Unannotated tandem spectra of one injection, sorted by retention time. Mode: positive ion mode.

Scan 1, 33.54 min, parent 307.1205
{(103.0555 107)|(105.0328 41)|(105.0712 123)|(118.0425 252)|(133.0654 339)|(133.9993 112)|(146.0378 440)|(161.0611 621)|(162.0654 81)|(174.0323 171)|(189.0541 340)|(190.0605 94)|(202.0267 379)|(203.0293 44)|(217.0510 999)|(218.0558 171)|(229.0506 75)}

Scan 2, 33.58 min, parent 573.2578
{(115.0778 13)|(253.1062 20)|(271.1162 61)|(343.1397 312)|(344.1436 49)|(485.1990 23)|(501.2348 133)|(502.2351 39)|(503.2443 13)|(573.2567 999)}

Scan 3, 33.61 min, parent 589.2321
{(101.0583 847)|(107.0535 675)|(109.1031 451)|(122.0989 504)|(138.0328 359)|(152.0439 363)|(153.0795 739)|(155.0870 394)|(157.1250 999)|(160.1142 378)|(173.0596 600)|(175.0745 352)|(182.0624 486)|(185.0999 458)|(201.0908 431)|(214.1141 404)|(219.1024 457)|(233.1034 388)|(263.1280 400)|(265.1642 618)|(309.2829 473)|(311.1843 413)|(325.1317 822)|(349.1822 460)|(369.1555 414)|(415.9927 345)|(425.1452 349)|(570.4998 466)}

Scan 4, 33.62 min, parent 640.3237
{(100.0479 999)|(101.0515 125)|(107.0492 46)|(113.0582 46)|(143.0732 86)|(251.1199 41)|(283.2628 88)|(293.1465 56)|(297.2788 129)|(309.1283 41)|(325.1268 62)|(573.2595 294)|(573.6647 55)}

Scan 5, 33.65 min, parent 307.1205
{(101.0400 44)|(103.0541 124)|(105.0721 84)|(118.0438 184)|(133.0663 348)|(134.0031 67)|(141.0675 41)|(146.0368 219)|(161.0594 389)|(162.0641 83)|(174.0315 246)|(189.0556 286)|(190.0630 42)|(202.0275 374)|(217.0518 999)|(218.0547 89)}

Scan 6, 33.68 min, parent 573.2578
{(271.1181 33)|(325.1265 17)|(343.1394 286)|(344.1416 49)|(485.2103 16)|(501.2362 136)|(502.2339 32)|(503.2383 12)|(573.2570 999)}

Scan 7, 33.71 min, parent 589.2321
{(115.9677 328)|(123.0376 399)|(123.0799 210)|(123.1168 247)|(125.0312 221)|(147.0803 190)|(149.0238 226)|(149.0879 204)|(152.0630 204)|(153.0490 225)|(153.0900 324)|(155.0502 202)|(157.1179 272)|(159.1153 293)|(161.0959 316)|(175.0285 195)|(177.1113 255)|(220.1263 190)|(247.1476 290)|(248.1091 369)|(266.2020 252)|(281.1153 255)|(309.2834 999)|(311.3148 260)|(335.1152 253)|(353.2061 244)|(397.2226 204)|(574.3105 219)}

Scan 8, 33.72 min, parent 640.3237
{(100.0484 999)|(101.0453 121)|(107.0866 44)|(109.1022 52)|(113.0582 84)|(116.0681 57)|(118.0427 63)|(144.0715 42)|(179.0704 55)|(200.1187 41)|(235.1488 49)|(262.1234 42)|(266.2455 62)|(283.2643 159)|(294.0760 119)|(297.2771 124)|(313.2242 56)|(326.1257 45)|(344.2228 59)|(573.2589 154)|(597.3257 53)}

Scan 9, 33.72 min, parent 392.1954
{(100.0485 999)|(101.0472 268)|(102.0900 103)|(107.0866 176)|(109.1006 68)|(111.0810 81)|(119.0400 159)|(119.0779 67)|(122.0182 65)|(125.0687 162)|(134.0736 61)|(149.0224 280)|(164.0828 88)|(171.0285 80)|(171.1155 100)|(178.0764 99)|(179.0271 83)|(195.0716 251)|(199.0613 117)|(209.1341 130)|(214.1309 62)|(239.1499 76)|(275.1741 139)|(287.2042 89)|(288.0516 125)|(292.2061 109)|(294.1925 99)|(302.1899 254)}

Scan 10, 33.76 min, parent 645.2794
{(115.0719 59)|(121.0978 39)|(123.1142 54)|(127.0791 43)|(131.0860 49)|(133.1008 70)|(174.1052 34)|(197.0596 67)|(213.1548 51)|(223.0982 41)|(243.2106 78)|(271.1119 69)|(325.1310 264)|(343.1362 443)|(344.1401 52)|(415.1659 62)|(501.2287 75)|(502.2327 83)|(573.2564 845)|(574.2592 224)|(575.2649 65)|(645.2773 999)}

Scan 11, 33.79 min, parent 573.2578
{(115.0774 12)|(123.0411 15)|(253.1031 13)|(271.1153 39)|(325.1360 19)|(343.1390 283)|(344.1416 36)|(485.2040 19)|(501.2351 143)|(502.2401 25)|(573.2575 999)}

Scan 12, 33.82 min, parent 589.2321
{(100.0465 814)|(101.0635 416)|(109.0660 690)|(109.0912 519)|(121.0637 452)|(121.1025 729)|(123.0389 452)|(123.0800 622)|(123.1154 452)|(125.0938 395)|(126.9711 391)|(127.1076 466)|(133.1004 483)|(135.0420 999)|(135.0895 569)|(139.0851 561)|(157.1211 420)|(165.0957 614)|(171.1130 696)|(195.1127 753)|(211.1386 420)|(239.0951 503)|(241.1116 466)|(307.1971 381)|(309.2769 601)|(335.1734 434)|(520.2571 439)|(570.4782 531)}

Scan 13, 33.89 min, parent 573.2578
{(113.0610 12)|(115.0731 20)|(123.0407 20)|(193.0105 13)|(253.1064 31)|(271.1199 38)|(325.1198 24)|(343.1394 266)|(344.1402 63)|(485.2078 14)|(501.2348 122)|(502.2400 29)|(573.2542 999)}

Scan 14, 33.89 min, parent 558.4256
{(107.0885 151)|(117.0931 999)|(118.0970 193)|(119.0852 207)|(125.0417 166)|(127.0725 198)|(131.0847 375)|(133.0954 255)|(135.1147 168)|(145.0999 142)|(147.1184 207)|(151.1438 184)|(153.0294 135)|(159.1142 205)|(171.1374 515)|(173.0119 230)|(173.1298 241)|(181.0889 138)|(203.1088 144)|(215.1631 136)|(217.0969 152)|(239.0992 313)|(240.1419 133)|(241.2086 151)|(243.2090 378)|(259.1331 203)|(354.0936 143)|(372.2345 176)}

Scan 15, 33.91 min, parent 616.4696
{(101.0980 107)|(105.0732 43)|(115.0767 200)|(117.0919 999)|(118.0956 100)|(157.1294 44)|(175.1339 135)|(277.0840 44)}

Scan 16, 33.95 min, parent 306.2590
{(103.0586 68)|(106.0395 47)|(107.0869 59)|(111.0470 54)|(118.0413 200)|(120.0583 999)|(121.0648 41)|(122.0545 392)|(123.0823 41)|(133.0611 85)|(133.0995 44)|(136.0524 115)|(138.0680 441)|(140.0611 59)|(145.0622 54)|(146.0359 88)|(147.0394 40)|(159.0757 49)|(161.0603 223)|(174.0284 43)|(189.0585 95)|(202.0292 51)|(202.0758 44)|(217.0485 308)}

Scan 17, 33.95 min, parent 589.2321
{(100.0473 356)|(122.0692 897)|(123.0800 999)|(126.9686 469)|(131.0836 374)|(135.0804 330)|(137.1314 491)|(147.0787 474)|(147.1155 359)|(152.0944 332)|(153.0883 517)|(155.0578 441)|(159.1163 429)|(173.0619 438)|(173.0933 633)|(179.0909 479)|(191.1053 480)|(195.1102 455)|(215.1255 379)|(225.1207 749)|(227.1248 370)|(269.1145 573)|(285.1484 375)|(309.2810 754)|(326.1700 406)|(351.2119 364)|(383.2009 366)|(458.7342 365)}

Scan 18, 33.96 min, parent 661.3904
{(113.0091 102)|(136.0625 80)|(155.0574 189)|(165.0386 221)|(176.9713 430)|(177.9746 219)|(183.0507 345)|(184.0550 162)|(194.9825 458)|(196.9768 145)|(199.0419 218)|(203.0232 310)|(207.1207 105)|(223.1195 236)|(227.0425 540)|(241.1350 103)|(247.0135 370)|(249.0065 103)|(265.0234 999)|(266.0244 187)|(267.0189 111)|(321.2257 107)|(335.2452 201)|(336.2559 100)|(377.1535 97)|(383.1416 121)|(439.2056 331)|(495.2711 241)}

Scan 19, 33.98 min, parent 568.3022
{(100.0485 999)|(101.0531 96)}

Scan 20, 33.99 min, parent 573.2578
{(119.0857 13)|(123.0409 19)|(159.9843 13)|(225.0986 12)|(253.1085 27)|(263.1026 12)|(271.1168 74)|(343.1384 281)|(344.1390 56)|(345.1403 13)|(457.2129 12)|(485.2048 14)|(486.2096 11)|(501.2375 92)|(502.2348 39)|(503.2313 14)|(573.2559 999)}

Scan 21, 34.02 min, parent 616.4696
{(100.0450 50)|(101.0597 41)|(101.0885 40)|(107.0847 71)|(109.0996 65)|(115.0749 235)|(116.0700 64)|(117.0916 999)|(118.0915 56)|(148.1242 64)|(153.0541 49)|(171.1314 90)|(175.1415 62)|(181.0612 44)|(233.1700 47)|(246.0619 53)|(265.1558 58)|(269.1230 49)|(325.1294 51)|(427.2339 43)}

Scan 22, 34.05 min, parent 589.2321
{(107.0834 428)|(109.0996 999)|(111.0806 569)|(113.0580 420)|(123.0682 596)|(127.0737 444)|(137.0980 413)|(139.0378 499)|(145.1008 291)|(149.0939 405)|(157.1152 514)|(173.0991 736)|(174.0826 336)|(183.1748 510)|(191.1424 343)|(206.1077 401)|(211.1080 354)|(239.1576 411)|(245.1489 318)|(253.0878 383)|(271.1077 414)|(309.2767 890)|(318.2023 298)|(320.1718 308)|(325.1251 462)|(330.2039 317)|(415.2372 432)|(519.2285 298)}

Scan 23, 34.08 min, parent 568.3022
{(100.0483 999)|(187.1212 49)|(325.1247 54)}

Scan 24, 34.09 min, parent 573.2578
{(123.0415 21)|(225.1293 14)|(263.1053 14)|(271.1207 16)|(325.1224 21)|(339.1419 14)|(343.1405 298)|(344.1402 79)|(345.1443 13)|(501.2359 136)|(502.2360 36)|(573.2564 999)}

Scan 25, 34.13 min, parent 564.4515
{(102.9865 51)|(109.1028 45)|(120.9928 61)|(121.1028 60)|(309.2807 999)|(310.2868 200)|(311.2964 191)}

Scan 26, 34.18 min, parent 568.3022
{(100.0490 999)|(101.0506 48)|(113.0580 54)|(115.0730 55)|(143.0715 76)|(159.1167 69)|(282.3230 73)|(307.2516 44)|(312.3024 51)|(325.1284 67)}

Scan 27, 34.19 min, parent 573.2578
{(205.1019 14)|(237.1038 17)|(263.1047 23)|(271.1180 51)|(343.1386 349)|(344.1411 29)|(485.2097 24)|(501.2366 115)|(502.2487 36)|(573.2573 999)}

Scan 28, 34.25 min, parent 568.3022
{(100.0483 999)|(101.0492 92)|(115.0766 41)|(312.2973 136)|(325.1274 117)}

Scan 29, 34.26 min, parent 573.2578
{(107.0857 14)|(145.0999 15)|(157.0376 13)|(193.1174 13)|(195.1083 14)|(253.1044 24)|(263.1065 17)|(271.1178 59)|(289.1338 13)|(291.1047 16)|(325.1291 27)|(343.1386 312)|(344.1400 26)|(485.2031 30)|(501.2352 124)|(502.2379 35)|(503.3360 20)|(573.2570 999)}

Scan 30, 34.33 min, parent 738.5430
{(101.0779 51)|(109.0998 105)|(117.0923 50)|(121.1027 67)|(123.0793 41)|(129.0830 56)|(133.0904 169)|(137.1008 42)|(149.1304 47)|(161.1280 57)|(179.1036 51)|(191.1830 50)|(195.1041 49)|(239.1445 40)|(307.2670 999)|(308.2655 236)|(309.2796 247)|(325.1274 110)|(364.1534 46)}

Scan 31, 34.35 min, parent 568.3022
{(100.0480 999)|(101.0533 150)|(109.0998 47)|(123.0839 46)|(143.0765 70)|(312.3011 68)|(325.1277 54)}

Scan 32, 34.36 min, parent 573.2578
{(109.1023 21)|(185.1552 24)|(253.1069 25)|(271.1188 29)|(325.1257 37)|(343.1382 344)|(344.1431 49)|(413.1891 17)|(501.2357 139)|(502.2369 42)|(573.2567 999)}

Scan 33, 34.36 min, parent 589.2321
{(109.0666 524)|(109.1018 990)|(113.0595 999)|(117.0678 410)|(121.1020 577)|(123.0788 526)|(123.1179 406)|(135.0797 385)|(146.0835 438)|(152.0357 374)|(157.0932 468)|(167.0813 408)|(173.0957 420)|(187.1469 557)|(195.1304 377)|(197.0978 471)|(205.1223 488)|(211.0827 410)|(220.1212 418)|(279.1737 498)|(283.1865 370)|(303.1298 374)|(306.1573 506)|(307.1824 656)|(325.1227 634)|(325.1741 699)|(327.1426 377)|(573.4222 434)}

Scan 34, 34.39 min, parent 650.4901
{(107.0851 56)|(109.1024 148)|(121.1032 64)|(123.1157 49)|(133.0886 117)|(135.1188 52)|(147.1157 43)|(307.2663 999)|(308.2708 205)|(309.2788 364)}

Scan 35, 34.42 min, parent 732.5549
{(101.0965 54)|(115.0740 158)|(117.0921 999)|(118.0938 66)|(175.1316 83)|(184.0758 54)}

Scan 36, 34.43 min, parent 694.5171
{(107.0872 41)|(109.1025 121)|(121.1008 44)|(123.1149 40)|(133.0878 134)|(135.1177 42)|(307.2657 999)|(308.2679 176)|(309.2811 177)|(677.4532 50)}

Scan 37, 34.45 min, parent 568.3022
{(100.0483 999)|(101.0546 76)|(143.0703 60)|(147.1194 41)|(311.3022 45)|(312.3030 89)|(325.1288 61)}

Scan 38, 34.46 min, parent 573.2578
{(193.1142 12)|(213.1137 13)|(253.1077 23)|(271.1173 45)|(325.1229 13)|(343.1400 275)|(344.1449 61)|(345.1432 17)|(485.2045 13)|(486.2176 13)|(501.2371 136)|(502.2360 35)|(573.2573 999)}

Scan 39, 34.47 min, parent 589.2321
{(109.1046 334)|(113.0575 566)|(123.0794 558)|(125.0961 388)|(129.0475 610)|(135.1177 375)|(137.0975 498)|(139.0726 333)|(153.0879 525)|(164.0887 323)|(167.1072 371)|(187.0990 319)|(195.1333 337)|(198.9621 391)|(199.1380 431)|(217.1136 469)|(217.1478 304)|(225.1532 502)|(239.1476 299)|(240.1395 326)|(241.1660 479)|(252.1527 358)|(279.1700 349)|(281.1971 380)|(307.2616 614)|(309.2763 999)|(325.1137 539)|(367.1852 327)}

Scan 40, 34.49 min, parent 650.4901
{(107.0860 42)|(109.1030 143)|(121.1018 63)|(123.1183 55)|(133.0924 102)|(135.1173 48)|(307.2654 999)|(308.2700 225)|(309.2802 179)}

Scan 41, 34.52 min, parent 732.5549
{(115.0763 150)|(116.0766 41)|(117.0919 999)|(118.0969 123)|(175.1348 47)|(184.0737 52)|(242.1493 42)|(365.2106 42)}

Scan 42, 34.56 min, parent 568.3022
{(100.0484 999)|(101.0576 163)|(151.1114 43)|(207.1131 52)|(311.3010 48)|(312.3036 61)|(325.1326 49)}

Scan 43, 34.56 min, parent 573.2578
{(109.1037 16)|(119.0854 16)|(121.1032 23)|(137.0969 17)|(187.1071 19)|(253.1025 29)|(271.1172 23)|(325.1285 31)|(326.1242 16)|(343.1386 346)|(344.1419 56)|(485.1940 18)|(501.2307 166)|(502.2381 54)|(573.2565 999)}

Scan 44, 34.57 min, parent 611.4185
{(107.0859 6)|(109.1116 7)|(121.0606 6)|(133.0944 6)|(137.0553 9)|(149.1390 6)|(163.0689 7)|(191.1425 7)|(196.0641 6)|(197.1304 6)|(213.1115 5)|(227.1190 11)|(271.1169 6)|(281.0843 8)|(283.2620 18)|(305.1162 6)|(305.1644 6)|(310.2842 5)|(311.2935 15)|(312.2964 6)|(325.1301 60)|(327.1412 7)|(331.1726 16)|(332.1929 8)|(353.0316 8)|(363.1350 6)|(430.7385 9)|(611.4179 999)}

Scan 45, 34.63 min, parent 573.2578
{(101.0601 11)|(123.0379 12)|(123.1157 15)|(133.0983 11)|(153.0658 14)|(205.1058 14)|(253.1081 14)|(271.1183 51)|(325.1241 21)|(343.1392 279)|(344.1441 54)|(345.1479 15)|(485.2081 20)|(501.2407 115)|(502.2369 41)|(573.2571 999)}

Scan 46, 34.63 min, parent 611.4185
{(119.0883 9)|(121.1041 11)|(123.0355 13)|(123.0828 9)|(133.0989 10)|(149.1317 8)|(152.0728 9)|(165.0897 7)|(173.0578 7)|(175.1224 6)|(181.1004 9)|(207.0889 8)|(211.0910 7)|(223.1092 12)|(252.1402 8)|(271.1213 7)|(281.0482 9)|(283.2591 7)|(311.3036 15)|(312.2911 9)|(325.1255 55)|(326.1361 9)|(327.1385 7)|(331.1718 41)|(353.1271 6)|(419.2791 9)|(437.2294 7)|(611.4190 999)}

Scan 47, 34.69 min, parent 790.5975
{(115.0764 137)|(117.0917 999)|(118.0953 91)|(175.1341 163)}

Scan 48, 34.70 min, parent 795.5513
{(109.1006 5)|(120.0560 6)|(123.0460 7)|(123.0815 8)|(133.1038 5)|(164.1134 6)|(173.1115 7)|(275.1683 5)|(282.1014 7)|(282.1979 6)|(325.1278 12)|(377.1253 5)|(475.0972 5)|(656.4476 6)|(713.3684 5)|(795.5500 999)}

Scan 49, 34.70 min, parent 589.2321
{(101.0602 999)|(119.0894 671)|(124.1228 491)|(133.0904 717)|(147.0791 576)|(149.0981 690)|(159.1183 533)|(161.1335 602)|(167.0857 828)|(173.0644 545)|(200.1113 753)|(201.0881 848)|(201.1677 623)|(204.1406 590)|(209.0843 532)|(241.1584 470)|(247.1451 634)|(253.0970 573)|(267.1678 547)|(277.1520 620)|(282.2986 751)|(297.1824 907)|(307.1808 739)|(309.2825 964)|(335.1832 488)|(337.1791 580)|(490.4038 495)|(589.2304 553)}

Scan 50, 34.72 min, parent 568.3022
{(100.0483 999)|(101.0574 133)|(287.1499 46)}

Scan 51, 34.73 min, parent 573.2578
{(109.1008 21)|(119.0847 17)|(149.0256 25)|(271.1139 40)|(325.1277 26)|(343.1388 331)|(344.1440 38)|(485.2002 21)|(501.2326 130)|(502.2363 38)|(573.2565 999)}

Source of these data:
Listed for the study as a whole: Human, Rat, Mouse, Monkey
Instrument: 6530 QTOF/MS
This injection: material: liver microsomes; time: 4 h
Title: sildenafil citrate in vitro metabolism data at human, rat, mouse, monkey, dog microsome
Tags: sildenafil, liver microsome, metabolite, metabolism
